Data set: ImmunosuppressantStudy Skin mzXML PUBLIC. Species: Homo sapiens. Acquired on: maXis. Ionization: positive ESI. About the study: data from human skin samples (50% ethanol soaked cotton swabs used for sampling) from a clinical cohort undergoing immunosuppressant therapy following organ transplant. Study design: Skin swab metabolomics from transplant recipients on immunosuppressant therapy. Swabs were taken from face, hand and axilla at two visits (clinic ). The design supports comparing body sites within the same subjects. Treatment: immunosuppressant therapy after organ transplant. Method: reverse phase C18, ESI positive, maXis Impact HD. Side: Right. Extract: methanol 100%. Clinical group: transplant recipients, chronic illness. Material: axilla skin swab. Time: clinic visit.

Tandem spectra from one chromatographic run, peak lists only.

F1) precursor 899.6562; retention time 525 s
mass, I(rel)
99.0824, 160
115.0754, 160
115.1125, 479
173.1530, 999
174.1568, 180
175.1325, 211
231.1960, 524
233.1732, 206
371.2360, 206
543.3894, 168

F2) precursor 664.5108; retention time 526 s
mass, I(rel)
115.1125, 287
117.0910, 302
173.1536, 999
175.1332, 149
231.1957, 321
233.1748, 232
369.2608, 153
371.2393, 161
429.2813, 170
487.3264, 101

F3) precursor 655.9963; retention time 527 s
mass, I(rel)
115.1119, 430
117.0911, 577
173.1539, 999
175.1339, 230
231.1956, 246
233.1746, 315
369.2618, 168
371.2397, 225
429.2825, 191
445.3116, 208

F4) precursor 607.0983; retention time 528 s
mass, I(rel)
117.0916, 453
173.1530, 999
313.1918, 420
368.9696, 369
371.2421, 672
429.2766, 823
437.2710, 353
555.0144, 369
563.3751, 428
604.4242, 353

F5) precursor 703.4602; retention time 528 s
mass, I(rel)
669.4657, 999
669.9648, 889
670.4678, 281
670.9672, 90
671.4730, 69

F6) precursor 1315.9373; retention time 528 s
mass, I(rel)
115.1100, 43
173.1531, 55
174.1556, 41
175.1591, 17
231.1944, 30
233.1733, 27
1311.9808, 29
1312.9844, 27
1313.9661, 26
1315.9391, 999

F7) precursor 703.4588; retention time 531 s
mass, I(rel)
669.4660, 999
669.8909, 35
669.9653, 609
670.4691, 359
670.9666, 96
671.4628, 40
671.9687, 34

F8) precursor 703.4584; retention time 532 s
mass, I(rel)
355.0596, 38
669.4646, 999
669.9672, 851
670.4688, 340
670.9669, 125
671.0792, 34
699.4960, 33
699.9940, 63
700.4889, 48
700.9921, 51

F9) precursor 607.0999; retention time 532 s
mass, I(rel)
115.1122, 503
117.0935, 577
173.1527, 999
175.1332, 406
369.2602, 877
371.2390, 455
429.2845, 772
485.3430, 414
543.3855, 455
601.4257, 658

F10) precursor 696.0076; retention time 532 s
mass, I(rel)
115.1131, 568
173.1539, 878
231.1938, 850
233.1732, 383
309.2825, 411
371.2385, 415
563.3867, 330
669.4665, 693
669.9690, 999
670.4750, 407

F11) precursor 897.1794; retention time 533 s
mass, I(rel)
115.1118, 358
117.0921, 149
159.1370, 99
173.1532, 999
174.1568, 96
175.1324, 124
231.1950, 334
233.1765, 92
307.2483, 99
603.4115, 107

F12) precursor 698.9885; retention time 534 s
mass, I(rel)
115.1124, 16
117.0904, 17
173.1537, 71
231.1957, 31
311.2179, 15
369.2590, 14
429.2820, 24
487.3220, 16
669.4667, 15
698.9885, 999

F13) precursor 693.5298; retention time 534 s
mass, I(rel)
115.1120, 513
117.0917, 439
173.1532, 999
174.1580, 128
175.1323, 156
231.1947, 434
311.2208, 123
369.2585, 195
371.2395, 174
429.2821, 257

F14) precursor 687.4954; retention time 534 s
mass, I(rel)
115.1115, 333
117.0918, 497
173.1534, 999
231.1949, 260
369.2602, 273
371.2357, 209
429.2819, 293
445.3126, 180
485.3425, 198
601.4315, 286

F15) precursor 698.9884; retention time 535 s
mass, I(rel)
115.1120, 14
117.0912, 8
173.1532, 37
185.1335, 7
231.1950, 12
311.2189, 6
369.2619, 7
371.2392, 8
429.2821, 10
698.9883, 999

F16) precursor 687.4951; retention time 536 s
mass, I(rel)
115.1114, 353
117.0911, 429
173.1539, 999
175.1326, 183
231.1972, 237
311.2190, 154
369.2602, 185
371.2390, 292
387.2720, 157
429.2815, 260

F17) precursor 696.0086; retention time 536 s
mass, I(rel)
115.1121, 465
117.0910, 304
173.1536, 999
174.1570, 170
185.1339, 155
231.1947, 371
233.1739, 165
369.2602, 126
371.2391, 168
429.2815, 170

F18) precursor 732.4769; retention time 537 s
mass, I(rel)
698.4858, 999
698.9857, 800
699.4874, 296
699.9876, 99
700.4923, 35
700.9916, 34

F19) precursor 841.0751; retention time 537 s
mass, I(rel)
87.0455, 686
203.1266, 573
229.1361, 408
261.1703, 420
341.1870, 455
533.3272, 319
544.5961, 301
698.4832, 999
698.9858, 692
699.4919, 591

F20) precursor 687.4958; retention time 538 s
mass, I(rel)
115.1120, 394
117.0915, 287
173.1535, 999
174.1569, 135
231.1954, 227
233.1745, 146
311.2181, 161
369.2586, 184
371.2402, 183
429.2810, 208

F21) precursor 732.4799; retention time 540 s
mass, I(rel)
698.4879, 999
698.9874, 924
699.4900, 482
699.9935, 57
700.4931, 55

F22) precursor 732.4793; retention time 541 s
mass, I(rel)
698.4863, 999
698.9872, 828
699.1658, 30
699.4876, 374
699.9877, 69
700.4824, 31
728.5162, 48
729.0101, 85
729.5159, 36
730.0020, 38

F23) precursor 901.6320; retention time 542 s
mass, I(rel)
115.1118, 114
117.0912, 169
173.1522, 222
231.1915, 150
371.2425, 184
679.4554, 150
698.4839, 163
698.9849, 133
899.1320, 116
901.6298, 999

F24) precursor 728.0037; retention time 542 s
mass, I(rel)
115.1115, 26
173.1538, 93
231.1956, 38
427.3060, 33
698.4863, 222
698.9821, 133
699.4918, 51
725.1611, 33
725.5060, 28
728.0092, 999

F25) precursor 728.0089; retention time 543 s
mass, I(rel)
115.1117, 33
173.1534, 90
185.1342, 16
231.1959, 27
289.2376, 15
371.2416, 21
429.2822, 23
485.3488, 14
698.4837, 16
728.0089, 999

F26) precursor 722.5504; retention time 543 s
mass, I(rel)
115.1118, 325
117.0912, 261
173.1538, 999
175.1339, 161
231.1939, 387
233.1733, 155
313.1992, 149
369.2589, 101
371.2422, 166
427.3001, 150

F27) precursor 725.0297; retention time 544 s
mass, I(rel)
115.1120, 446
117.0913, 305
173.1533, 999
185.1339, 192
214.1544, 138
231.1949, 547
233.1739, 208
371.2407, 190
387.2729, 151
429.2814, 192

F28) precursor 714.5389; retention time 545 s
mass, I(rel)
115.1120, 364
117.0910, 394
173.1535, 999
174.1584, 204
175.1327, 213
231.1944, 249
233.1762, 175
311.2221, 162
371.2406, 195
429.2818, 318

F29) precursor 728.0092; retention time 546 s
mass, I(rel)
115.1120, 20
117.0918, 7
173.1535, 34
185.1339, 8
214.1541, 9
231.1950, 14
369.2600, 7
371.2397, 8
429.2817, 8
728.0103, 999

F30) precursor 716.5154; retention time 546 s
mass, I(rel)
115.1118, 380
117.0909, 321
173.1532, 999
231.1946, 253
233.1745, 197
311.2185, 203
371.2393, 173
429.2807, 183
445.3137, 146
601.4265, 158

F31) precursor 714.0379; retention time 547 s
mass, I(rel)
115.1110, 398
117.0914, 384
173.1532, 999
175.1317, 167
231.1944, 314
233.1740, 194
369.2606, 169
371.2406, 198
387.2707, 149
429.2807, 180

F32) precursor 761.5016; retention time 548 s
mass, I(rel)
727.5059, 999
728.0090, 913
728.5110, 450
729.0106, 248
729.5200, 71

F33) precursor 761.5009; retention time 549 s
mass, I(rel)
173.1537, 45
727.2397, 30
727.5068, 999
727.8059, 30
728.0081, 845
728.5087, 359
729.0145, 177
729.5111, 45

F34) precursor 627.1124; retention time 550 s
mass, I(rel)
117.0914, 686
173.1536, 999
175.1343, 460
313.1979, 521
427.3086, 530
429.2839, 895
447.2889, 478
486.3539, 469
487.3134, 434
621.4239, 469

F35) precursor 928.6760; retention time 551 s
mass, I(rel)
115.1098, 426
117.0926, 445
173.1528, 999
175.1330, 364
214.1565, 207
233.1732, 434
371.2403, 218
727.4969, 236
728.5053, 278
928.6693, 205

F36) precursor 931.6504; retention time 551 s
mass, I(rel)
115.1104, 119
117.0913, 165
173.1534, 425
214.1543, 120
231.1932, 242
233.1748, 117
249.2027, 110
728.0115, 134
929.1685, 137
931.6522, 999

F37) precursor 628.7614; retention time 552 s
mass, I(rel)
173.1570, 162
311.2183, 136
318.8872, 84
369.2669, 94
371.2524, 89
447.2903, 105
563.3813, 156
564.3710, 85
621.4183, 107
628.7627, 999

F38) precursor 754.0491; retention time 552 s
mass, I(rel)
115.1122, 468
117.0908, 267
173.1537, 999
175.1322, 219
231.1940, 406
233.1736, 292
371.2419, 227
429.2794, 181
445.3126, 193
727.5078, 243

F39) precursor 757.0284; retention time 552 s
mass, I(rel)
115.1127, 43
173.1536, 90
231.1940, 40
371.2376, 26
429.2773, 25
487.3183, 23
727.5080, 55
728.0065, 28
728.5109, 34
757.0287, 999

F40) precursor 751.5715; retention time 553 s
mass, I(rel)
115.1118, 453
117.0910, 342
173.1536, 999
175.1319, 376
231.1950, 603
233.1756, 425
311.2191, 259
369.2604, 159
371.2404, 268
429.2841, 211

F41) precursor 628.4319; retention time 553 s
mass, I(rel)
115.1134, 114
117.0901, 110
173.1521, 259
195.9675, 93
255.1550, 90
311.2192, 98
313.1951, 97
505.3316, 110
621.4155, 96
628.4321, 999

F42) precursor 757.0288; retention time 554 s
mass, I(rel)
115.1119, 22
117.0905, 12
173.1532, 67
185.1341, 11
214.1543, 12
231.1949, 23
369.2576, 11
371.2372, 13
429.2810, 10
757.0287, 999

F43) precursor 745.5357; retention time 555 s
mass, I(rel)
115.1117, 289
117.0905, 230
173.1536, 999
174.1567, 227
175.1309, 208
231.1947, 329
233.1748, 205
371.2366, 314
429.2833, 153
545.3678, 142

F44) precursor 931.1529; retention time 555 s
mass, I(rel)
115.1116, 104
173.1520, 365
174.1548, 52
231.1939, 110
347.2723, 55
371.2410, 51
372.2412, 80
487.3241, 50
928.6804, 78
931.1536, 999

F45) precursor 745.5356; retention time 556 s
mass, I(rel)
115.1119, 329
117.0914, 315
173.1535, 999
175.1338, 94
231.1949, 200
233.1741, 159
369.2597, 154
371.2402, 169
429.2794, 165
543.3848, 99

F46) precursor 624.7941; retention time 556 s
mass, I(rel)
115.1128, 213
117.0904, 159
173.1538, 327
175.1370, 159
387.2799, 138
540.0079, 162
573.3904, 134
621.4196, 148
622.0266, 999
623.0309, 317

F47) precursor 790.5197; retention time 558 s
mass, I(rel)
756.3926, 31
756.5267, 999
757.0280, 896
757.5300, 554
758.0345, 141
758.5316, 66
759.0385, 38
788.8915, 36

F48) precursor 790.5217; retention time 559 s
mass, I(rel)
756.5287, 999
757.0286, 901
757.5306, 513
758.0306, 204
758.5335, 101
759.0329, 33
786.5546, 44

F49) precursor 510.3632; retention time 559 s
mass, I(rel)
168.0394, 916
236.0976, 699
271.1644, 682
294.0919, 799
313.2070, 716
331.2054, 932
371.2347, 716
381.2094, 766
388.2756, 816
505.3325, 999

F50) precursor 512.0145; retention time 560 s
mass, I(rel)
115.1141, 182
195.9712, 196
253.9252, 120
263.9591, 135
295.9013, 173
331.1998, 129
365.1913, 132
447.2954, 120
509.5497, 223
512.0131, 999

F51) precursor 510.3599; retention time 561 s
mass, I(rel)
95.0852, 615
107.9663, 884
173.1549, 999
234.0214, 864
279.1941, 615
287.1685, 615
331.2035, 634
369.2637, 653
429.2904, 826
469.3160, 980

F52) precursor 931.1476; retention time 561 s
mass, I(rel)
87.0452, 137
115.1111, 124
173.1547, 216
185.1324, 97
231.1944, 141
757.0285, 73
757.5278, 82
928.6597, 96
929.1387, 106
931.1517, 999

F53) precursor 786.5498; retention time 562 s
mass, I(rel)
115.1116, 54
117.0909, 68
173.1553, 131
369.2565, 68
429.2812, 47
756.5264, 221
757.0302, 154
757.5309, 88
758.0298, 46
786.5507, 999

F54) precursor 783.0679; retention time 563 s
mass, I(rel)
115.1119, 405
117.0910, 251
173.1536, 999
175.1329, 165
214.1527, 223
231.1941, 338
232.1983, 130
233.1742, 130
371.2393, 166
429.2821, 144

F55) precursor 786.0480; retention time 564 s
mass, I(rel)
115.1116, 31
173.1532, 90
214.1556, 23
231.1943, 41
232.1969, 19
243.1733, 18
369.2603, 24
429.2830, 21
756.5259, 21
786.0485, 999

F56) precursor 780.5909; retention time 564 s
mass, I(rel)
115.1120, 291
117.0911, 300
173.1528, 999
174.1560, 142
175.1331, 201
231.1948, 530
233.1745, 215
289.2356, 125
371.2370, 149
429.2811, 148

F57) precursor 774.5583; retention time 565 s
mass, I(rel)
115.1120, 332
117.0917, 240
173.1536, 999
174.1569, 124
175.1334, 157
231.1942, 310
233.1748, 83
387.2708, 98
429.2803, 138
485.3463, 86

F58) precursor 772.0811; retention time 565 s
mass, I(rel)
115.1119, 365
117.0911, 290
173.1538, 999
174.1571, 188
175.1329, 230
231.1960, 329
233.1750, 322
371.2379, 187
487.3223, 180
543.3897, 141

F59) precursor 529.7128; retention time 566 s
mass, I(rel)
115.1108, 729
173.1575, 571
191.0093, 571
369.2611, 999
389.2500, 714
429.2790, 571
445.3093, 793
505.3271, 714
510.0574, 650
526.4417, 602

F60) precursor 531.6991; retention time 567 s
mass, I(rel)
115.1132, 115
173.1546, 121
235.9643, 102
311.2190, 98
369.2732, 69
371.2402, 62
447.2970, 63
466.3241, 89
529.3329, 83
531.6980, 999

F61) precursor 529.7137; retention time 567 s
mass, I(rel)
115.1114, 444
173.1548, 896
231.2001, 392
370.2650, 377
387.2751, 355
445.3093, 592
486.3334, 577
505.3348, 459
526.4503, 999
527.4600, 710

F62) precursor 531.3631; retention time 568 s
mass, I(rel)
173.1515, 61
195.9713, 54
311.2165, 46
369.2604, 61
371.2368, 60
387.2828, 45
438.3098, 45
495.3373, 75
505.3395, 80
531.3619, 999

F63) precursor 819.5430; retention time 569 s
mass, I(rel)
101.0747, 35
115.1122, 34
233.1692, 38
680.4623, 35
785.5495, 999
786.0519, 957
786.5526, 522
787.0535, 238
787.5541, 76
788.0768, 46

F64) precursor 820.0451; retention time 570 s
mass, I(rel)
100.1158, 36
101.0719, 60
785.5475, 999
786.0500, 837
786.5513, 556
787.0519, 189
787.5509, 37
788.0519, 47

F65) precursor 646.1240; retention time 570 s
mass, I(rel)
87.0451, 440
115.1119, 517
117.0899, 457
173.1545, 999
231.1982, 440
295.8952, 415
371.2385, 533
427.3039, 440
632.0748, 542
643.5125, 406

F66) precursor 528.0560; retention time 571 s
mass, I(rel)
173.1511, 454
211.1402, 396
311.2245, 347
369.2547, 479
427.3023, 355
429.2823, 595
505.3258, 627
525.3612, 454
525.4515, 999
526.4427, 553

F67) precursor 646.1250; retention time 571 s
mass, I(rel)
115.1133, 537
117.0920, 453
173.1535, 934
231.1967, 675
368.9496, 601
417.2609, 462
429.2812, 999
438.2958, 647
467.3027, 759
621.4158, 814

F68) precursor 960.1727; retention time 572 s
mass, I(rel)
157.1173, 150
173.1542, 204
174.1565, 94
231.1937, 157
233.1759, 161
430.2937, 98
487.3257, 134
720.5048, 98
957.6939, 108
960.1686, 999

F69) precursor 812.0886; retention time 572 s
mass, I(rel)
115.1117, 408
117.0911, 344
173.1529, 852
174.1559, 513
231.1915, 857
232.1987, 449
233.1713, 458
785.5507, 632
786.0511, 999
786.5450, 348

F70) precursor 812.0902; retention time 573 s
mass, I(rel)
115.1113, 404
157.1231, 187
173.1520, 999
174.1570, 220
231.1931, 509
233.1752, 224
371.2371, 191
387.2696, 220
785.5496, 364
786.0474, 203

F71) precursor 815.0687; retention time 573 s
mass, I(rel)
115.1126, 99
117.0921, 52
173.1526, 147
214.1515, 43
231.1944, 55
233.1713, 39
369.2602, 38
785.5524, 94
786.0438, 83
815.0706, 999

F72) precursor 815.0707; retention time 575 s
mass, I(rel)
115.1123, 36
117.0906, 23
173.1535, 97
174.1566, 23
185.1352, 22
214.1554, 32
231.1945, 39
371.2399, 20
429.2799, 18
815.0703, 999

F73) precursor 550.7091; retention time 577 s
mass, I(rel)
115.1119, 45
173.1519, 83
195.9703, 58
305.1414, 54
369.2675, 44
371.2389, 56
387.2748, 44
408.2771, 55
485.3438, 87
550.7068, 999

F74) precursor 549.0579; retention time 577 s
mass, I(rel)
159.1384, 610
173.1512, 610
193.0136, 999
371.2431, 988
429.2765, 558
437.2937, 631
486.3531, 568
487.3218, 673
505.3404, 620
546.3841, 620

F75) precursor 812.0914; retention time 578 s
mass, I(rel)
115.1120, 448
117.0912, 247
173.1535, 999
185.1338, 230
214.1547, 239
231.1948, 336
233.1744, 144
289.2365, 127
369.2604, 118
429.2799, 147

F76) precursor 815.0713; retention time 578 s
mass, I(rel)
115.1119, 23
117.0919, 9
173.1536, 57
185.1339, 15
214.1540, 22
231.1948, 23
369.2602, 10
371.2388, 9
429.2813, 14
815.0715, 999

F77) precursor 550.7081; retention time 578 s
mass, I(rel)
173.1549, 121
206.1436, 35
311.2175, 41
371.2364, 37
409.2791, 40
427.3024, 52
429.2836, 52
550.7074, 999

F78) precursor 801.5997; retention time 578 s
mass, I(rel)
115.1129, 287
117.0909, 483
173.1528, 999
174.1561, 138
175.1329, 189
231.1945, 243
233.1735, 313
311.2180, 163
429.2813, 154
487.3236, 110

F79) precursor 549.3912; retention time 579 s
mass, I(rel)
115.1143, 366
173.1520, 999
233.1727, 391
311.2169, 386
369.2598, 376
371.2363, 515
387.2699, 355
389.2519, 443
429.2789, 633
445.3123, 469

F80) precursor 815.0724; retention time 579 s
mass, I(rel)
115.1120, 23
117.0915, 12
173.1539, 56
174.1575, 10
185.1337, 14
214.1551, 13
231.1948, 24
243.1756, 9
429.2817, 11
815.0732, 999

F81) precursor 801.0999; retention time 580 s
mass, I(rel)
115.1113, 426
117.0922, 347
159.1387, 126
173.1537, 999
174.1576, 119
231.1950, 191
233.1733, 147
311.2201, 120
485.3400, 116
487.3222, 119

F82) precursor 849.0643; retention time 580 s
mass, I(rel)
100.1114, 52
736.9284, 39
814.5709, 999
814.9589, 34
815.0729, 998
815.5729, 672
816.0721, 147
816.5698, 48
817.0747, 34
845.6044, 35

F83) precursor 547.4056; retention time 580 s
mass, I(rel)
115.1107, 870
173.1569, 999
231.1944, 806
311.2162, 814
387.2730, 814
427.2993, 669
429.2814, 822
445.3028, 685
446.3123, 628
505.3398, 781

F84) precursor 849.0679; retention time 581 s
mass, I(rel)
175.1409, 32
814.5680, 658
814.8898, 44
815.0710, 999
815.5717, 487
816.0734, 156
816.5835, 111
845.5935, 38

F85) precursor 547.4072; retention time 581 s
mass, I(rel)
117.0907, 851
173.1560, 999
311.1871, 594
311.2231, 504
313.1997, 613
369.2685, 781
371.2418, 920
408.2798, 673
427.3013, 574
429.2769, 633

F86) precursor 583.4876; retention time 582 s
mass, I(rel)
174.0006, 74
187.0151, 68
195.9748, 97
235.9663, 74
317.8819, 68
325.1032, 72
386.9603, 63
409.2797, 68
447.3187, 65
583.4915, 999

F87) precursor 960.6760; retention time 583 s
mass, I(rel)
87.0445, 144
173.1538, 429
231.1941, 194
289.2360, 121
445.3203, 139
814.5673, 125
815.0822, 176
957.1909, 114
958.1961, 109
960.6727, 999

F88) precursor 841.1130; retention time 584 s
mass, I(rel)
115.1131, 264
117.0910, 336
173.1533, 999
175.1331, 188
231.1953, 385
233.1761, 164
347.2768, 150
429.2850, 188
815.0742, 181
815.5713, 179

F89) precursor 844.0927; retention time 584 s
mass, I(rel)
115.1145, 66
173.1546, 152
214.1557, 40
231.1948, 104
429.2777, 54
814.5720, 93
815.0724, 69
841.5755, 50
841.9113, 44
844.0927, 999

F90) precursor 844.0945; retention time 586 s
mass, I(rel)
115.1129, 42
173.1537, 144
174.1568, 31
214.1559, 35
231.1944, 55
369.2622, 32
429.2801, 38
485.3444, 31
814.5662, 34
844.0959, 999

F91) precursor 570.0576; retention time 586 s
mass, I(rel)
115.1111, 98
175.1464, 73
311.2217, 101
457.3151, 98
485.3471, 94
487.3416, 82
505.3418, 76
561.3805, 76
563.3839, 91
570.0575, 999

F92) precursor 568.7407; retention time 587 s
mass, I(rel)
117.0916, 999
173.1539, 746
174.1561, 554
231.2018, 626
310.3096, 518
311.2240, 541
371.2440, 541
379.2511, 686
429.2769, 903
487.3268, 626

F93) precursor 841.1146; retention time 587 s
mass, I(rel)
115.1121, 632
117.0911, 205
173.1537, 999
214.1543, 234
231.1951, 473
233.1738, 208
289.2363, 199
347.2791, 157
371.2409, 156
429.2832, 200

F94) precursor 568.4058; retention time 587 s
mass, I(rel)
173.1564, 999
181.0825, 452
235.1229, 478
253.9257, 434
282.2797, 556
283.2652, 504
311.2212, 591
369.2622, 695
429.2779, 878
485.3409, 730

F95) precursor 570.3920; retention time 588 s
mass, I(rel)
97.0326, 47
117.0926, 44
162.9952, 54
173.1548, 118
283.2752, 45
370.2504, 44
371.2412, 71
386.9159, 48
505.3420, 58
570.3903, 999

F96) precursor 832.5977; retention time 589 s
mass, I(rel)
115.1130, 626
117.0912, 397
173.1536, 999
231.1945, 405
233.1737, 348
289.2372, 160
311.2169, 213
369.2627, 156
371.2390, 260
429.2835, 228

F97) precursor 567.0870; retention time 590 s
mass, I(rel)
115.1121, 411
117.0907, 537
173.1532, 999
311.2164, 391
313.1984, 289
369.2636, 534
371.2340, 459
429.2802, 574
447.2922, 408
563.3817, 401

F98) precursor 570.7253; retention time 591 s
mass, I(rel)
173.1544, 196
211.9890, 68
233.1755, 87
311.2180, 99
313.1994, 71
371.2400, 88
428.2911, 68
429.2801, 114
563.3770, 140
570.7256, 999

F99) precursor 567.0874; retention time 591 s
mass, I(rel)
115.1114, 621
173.1551, 999
231.1972, 501
311.2207, 411
369.2649, 475
371.2395, 393
427.3056, 344
487.3317, 408
563.3755, 464
564.3765, 411

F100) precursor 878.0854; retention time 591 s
mass, I(rel)
295.9012, 57
309.2793, 92
313.7004, 46
613.4319, 45
843.5930, 672
844.0923, 999
844.5919, 327
845.0952, 174
874.9039, 45
875.6982, 62

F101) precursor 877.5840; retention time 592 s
mass, I(rel)
87.0442, 52
438.2920, 64
612.4109, 62
741.4601, 53
795.5302, 59
843.4893, 68
843.5916, 999
844.0903, 796
844.5898, 450
845.0916, 401

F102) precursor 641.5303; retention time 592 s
mass, I(rel)
132.0872, 30
295.9053, 31
311.2947, 38
317.8742, 31
367.1382, 30
368.9339, 39
570.3907, 58
617.4210, 34
637.6719, 31
641.5303, 999

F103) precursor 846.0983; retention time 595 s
mass, I(rel)
843.5900, 955
844.0926, 999
844.5939, 485

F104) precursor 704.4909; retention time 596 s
mass, I(rel)
87.0438, 999
173.1523, 961
175.1330, 650
233.1750, 434
244.1672, 452
417.2220, 424
472.8079, 434
475.2871, 434
685.4537, 471
689.4266, 434

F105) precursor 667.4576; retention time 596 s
mass, I(rel)
173.1495, 113
190.0198, 128
207.1313, 92
226.9480, 85
231.1938, 119
318.8838, 83
368.9505, 136
570.0197, 85
639.7151, 92
667.4586, 999

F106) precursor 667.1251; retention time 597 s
mass, I(rel)
158.9650, 292
195.9817, 115
226.9486, 436
263.9569, 174
303.9505, 170
311.2935, 121
368.9659, 134
574.5505, 161
661.8082, 118
667.1246, 999
